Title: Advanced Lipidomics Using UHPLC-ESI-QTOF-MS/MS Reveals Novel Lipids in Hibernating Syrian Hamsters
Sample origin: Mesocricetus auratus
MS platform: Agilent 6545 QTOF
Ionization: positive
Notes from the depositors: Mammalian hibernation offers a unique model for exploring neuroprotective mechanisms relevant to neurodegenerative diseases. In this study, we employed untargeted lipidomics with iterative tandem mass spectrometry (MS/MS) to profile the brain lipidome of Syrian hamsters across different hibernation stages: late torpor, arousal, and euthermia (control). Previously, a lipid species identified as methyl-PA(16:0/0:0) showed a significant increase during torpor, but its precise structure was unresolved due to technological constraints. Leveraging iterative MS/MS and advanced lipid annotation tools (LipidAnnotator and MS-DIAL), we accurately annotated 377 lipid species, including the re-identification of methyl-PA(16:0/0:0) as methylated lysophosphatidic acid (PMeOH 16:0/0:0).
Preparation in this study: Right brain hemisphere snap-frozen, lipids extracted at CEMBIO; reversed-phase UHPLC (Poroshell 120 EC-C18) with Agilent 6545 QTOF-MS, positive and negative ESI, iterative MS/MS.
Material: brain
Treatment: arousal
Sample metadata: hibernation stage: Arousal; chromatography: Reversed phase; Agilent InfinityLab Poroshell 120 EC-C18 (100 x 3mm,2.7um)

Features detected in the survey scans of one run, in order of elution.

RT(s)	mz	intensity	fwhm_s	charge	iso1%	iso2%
709	213.009	2.5e3	15	-	-	-
709	105.029	2.0e3	17	-	-	-
709	360.362	1.9e3	420	-	-	-
709	651.533	1.9e3	5	-	-	-
709	395.356	1.3e3	65	-	-	-
709	544.453	1.1e3	23	-	-	-
710	833.610	3.6e3	4	-	-	-
710	385.379	2.2e3	419	-	-	-
710	494.566	2.2e3	23	-	-	-
710	571.540	1.8e3	4	-	-	-
710	794.605	1.8e3	8	1	64	-
710	435.266	1.4e3	84	-	-	-
710	172.115	1.4e3	45	-	-	-
710	654.602	1.2e3	17	-	-	-
710	178.131	9.4e2	50	-	-	-
711	659.407	2.2e3	6	-	-	-
711	844.663	2.1e3	4	-	-	-
711	854.717	1.9e3	7	-	-	-
711	843.668	1.7e3	6	-	-	-
711	517.420	1.2e3	51	-	-	-
711	508.456	9.2e2	18	-	-	-
712	605.455	4.1e3	26	-	-	-
712	621.599	3.7e3	8	-	-	-
712	771.643	3.3e3	15	-	-	-
712	551.505	3.2e3	4	-	-	-
712	742.614	2.1e3	27	1	72	-
712	653.550	2.1e3	4	-	-	-
712	564.430	1.4e3	20	-	-	-
712	724.679	1.4e3	4	-	-	-
712	588.557	1.3e3	7	-	-	-
713	870.640	3.8e3	5	1	61	-
713	946.655	3.6e3	5	1	50	-
713	591.495	2.4e3	4	-	-	-
713	675.532	2.3e3	7	-	-	-
713	714.588	2.3e3	17	-	-	-
713	770.635	2.3e3	7	-	-	-
713	700.569	1.6e3	26	-	-	-
713	425.366	1.4e3	415	-	-	-
713	977.921	1.3e3	9	-	-	-
713	725.604	1.2e3	44	-	-	-
713	1012.664	1.1e3	6	-	-	-
714	882.564	4.1e3	11	1	40	-
714	933.636	2.8e3	4	1	49	-
714	907.620	2.6e3	4	1	70	-
714	906.621	2.6e3	4	-	-	-
714	739.623	2.4e3	23	-	-	-
714	313.274	1.7e3	8	-	-	-
714	672.528	1.5e3	78	-	-	-
714	952.643	1.4e3	6	-	-	-
714	880.602	1.3e3	4	-	-	-
714	698.598	1.2e3	7	-	-	-
714	699.594	1.2e3	23	-	-	-
715	796.619	3.7e3	6	-	-	-
715	523.511	2.5e3	18	1	44	-
715	636.639	2.5e3	6	-	-	-
715	465.362	2.0e3	418	-	-	-
715	823.512	1.7e3	20	-	-	-
715	534.443	1.6e3	39	-	-	-
715	642.512	1.3e3	9	-	-	-
715	327.381	1.0e3	56	-	-	-
716	602.586	3.7e3	4	-	-	-
716	826.569	3.6e3	6	-	-	-
716	693.545	2.8e3	8	-	-	-
716	725.523	1.4e3	7	-	-	-
716	312.362	1.1e3	10	-	-	-
716	558.434	1.1e3	48	-	-	-
717	424.363	4.3e3	421	-	-	-
717	881.564	4.1e3	28	-	-	-
717	648.624	3.4e3	8	-	-	-
717	651.532	3.3e3	6	-	-	-
717	767.652	3.2e3	17	1	52	-
717	936.651	1.3e3	4	-	-	-
717	759.523	1.1e3	19	-	-	-
718	600.470	3.3e3	363	-	-	-
718	579.582	2.5e3	8	-	-	-
718	625.607	2.2e3	5	-	-	-
718	920.643	2.1e3	12	-	-	-
718	104.107	2.0e3	14	-	-	-
718	753.634	1.9e3	27	-	-	-
718	377.330	1.6e3	424	-	-	-
718	566.557	1.5e3	4	-	-	-
718	694.631	1.3e3	18	-	-	-
718	752.659	1.2e3	30	-	-	-
719	812.615	3.4e3	5	-	-	-
719	741.601	3.3e3	14	-	-	-
719	556.442	3.2e3	445	-	-	-
719	599.460	3.1e3	33	-	-	-
719	628.550	2.6e3	5	-	-	-
719	933.680	2.4e3	5	-	-	-
719	540.530	1.7e3	23	-	-	-
719	151.096	1.7e3	264	-	-	-
719	580.579	1.6e3	13	-	-	-
719	684.572	1.2e3	4	-	-	-
719	444.309	1.1e3	20	-	-	-
720	550.628	4.7e3	25	-	-	-
720	744.590	4.3e3	5	1	57	-
720	769.631	3.9e3	14	-	-	-
720	583.565	2.6e3	7	-	-	-
720	922.650	2.6e3	4	-	-	-
720	787.553	2.5e3	30	1	71	-
720	740.633	2.4e3	19	1	73	-
720	766.578	2.1e3	12	-	-	-
720	935.653	1.9e3	4	-	-	-
720	682.629	1.6e3	20	-	-	-
720	585.478	1.5e3	76	-	-	-
720	396.309	1.4e3	13	-	-	-
720	727.618	1.3e3	7	-	-	-
720	651.604	1.2e3	36	-	-	-
720	196.181	9.9e2	26	-	-	-
720	709.647	9.2e2	9	-	-	-
721	621.520	4.1e3	29	1	41	-
721	155.154	3.9e3	378	-	-	-
721	771.614	3.5e3	3	-	-	-
721	585.445	2.3e3	30	-	-	-
721	921.641	2.3e3	9	-	-	-
721	839.703	2.3e3	14	-	-	-
721	894.622	2.2e3	6	-	-	-
721	715.589	1.5e3	26	-	-	-
721	686.556	8.9e2	7	-	-	-
721	924.014	8.8e2	9	-	-	-
722	516.418	3.7e3	31	-	-	-
722	830.603	3.4e3	6	1	50	-
722	554.531	1.4e3	55	-	-	-
722	695.630	1.2e3	32	-	-	-
722	401.348	1.1e3	6	-	-	-
722	576.471	1.1e3	13	-	-	-
722	538.534	1.1e3	17	-	-	-
722	637.586	1.1e3	29	-	-	-
722	509.498	1.0e3	28	-	-	-
723	664.589	2.8e3	7	1	61	-
723	737.539	2.5e3	28	-	-	-
723	773.538	2.5e3	23	-	-	-
723	602.571	2.4e3	4	-	-	-
723	551.631	2.3e3	21	-	-	-
724	882.749	3.1e3	4	-	-	-
724	646.579	3.1e3	7	1	37	-
724	675.533	2.9e3	4	-	-	-
724	865.721	2.7e3	7	1	58	-
724	680.480	2.5e3	24	-	-	-
724	724.688	2.3e3	4	-	-	-
724	635.612	1.8e3	8	-	-	-
724	327.381	1.2e3	360	-	-	-
724	525.499	1.2e3	18	-	-	-
724	750.552	1.1e3	12	-	-	-
724	495.479	9.0e2	18	-	-	-
725	627.567	4.5e3	6	-	-	-
725	397.367	3.8e3	5	-	-	-
725	591.496	2.7e3	7	-	-	-
725	586.541	2.5e3	6	1	56	-
725	781.666	2.4e3	13	-	-	-
725	608.606	2.3e3	16	-	-	-
725	628.563	2.3e3	4	-	-	-
725	660.610	1.5e3	5	-	-	-
725	140.143	1.2e3	11	-	-	-
726	623.573	2.8e3	9	-	-	-
726	655.565	2.6e3	7	-	-	-
726	537.533	2.4e3	30	-	-	-
726	298.347	1.9e3	43	-	-	-
726	799.247	1.5e3	15	1	69	-
726	737.638	1.4e3	6	-	-	-
726	807.685	1.4e3	6	-	-	-
726	553.369	1.3e3	14	-	-	-
726	611.577	8.8e2	6	-	-	-
727	833.701	4.4e3	6	-	-	-
727	695.556	4.0e3	4	-	-	-
727	613.476	3.6e3	47	-	-	-
727	827.698	3.4e3	6	-	-	-
727	892.667	1.7e3	8	-	-	-
727	713.614	1.3e3	13	-	-	-
727	597.578	1.1e3	13	-	-	-
727	926.783	9.8e2	8	-	-	-
728	937.738	3.8e3	4	-	-	-
728	801.682	3.4e3	5	-	-	-
728	872.654	3.1e3	5	-	-	-
728	884.572	2.3e3	5	-	-	-
728	869.679	1.9e3	10	-	-	-
728	769.665	1.7e3	19	-	-	-
728	157.140	1.6e3	149	-	-	-
728	770.640	1.6e3	7	-	-	-
728	657.583	1.4e3	4	-	-	-
728	867.736	1.3e3	23	-	-	-
728	415.274	1.2e3	42	-	-	-
728	758.221	1.1e3	14	-	-	-
729	674.607	4.5e3	5	-	-	-
729	648.592	3.1e3	4	-	-	-
729	763.553	2.7e3	7	-	-	-
729	679.562	2.6e3	5	-	-	-
729	653.549	2.2e3	12	-	-	-
729	910.589	1.5e3	4	-	-	-
729	539.515	1.3e3	39	-	-	-
729	841.711	1.0e3	5	-	-	-
729	893.753	8.5e2	4	-	-	-
730	800.654	4.4e3	6	-	-	-
730	614.483	4.1e3	413	-	-	-
730	856.679	3.8e3	6	1	55	-
730	553.530	3.1e3	68	-	-	-
730	579.535	2.9e3	4	-	-	-
730	832.616	2.4e3	6	-	-	-
730	831.671	1.9e3	8	-	-	-
730	767.434	1.1e3	10	-	-	-
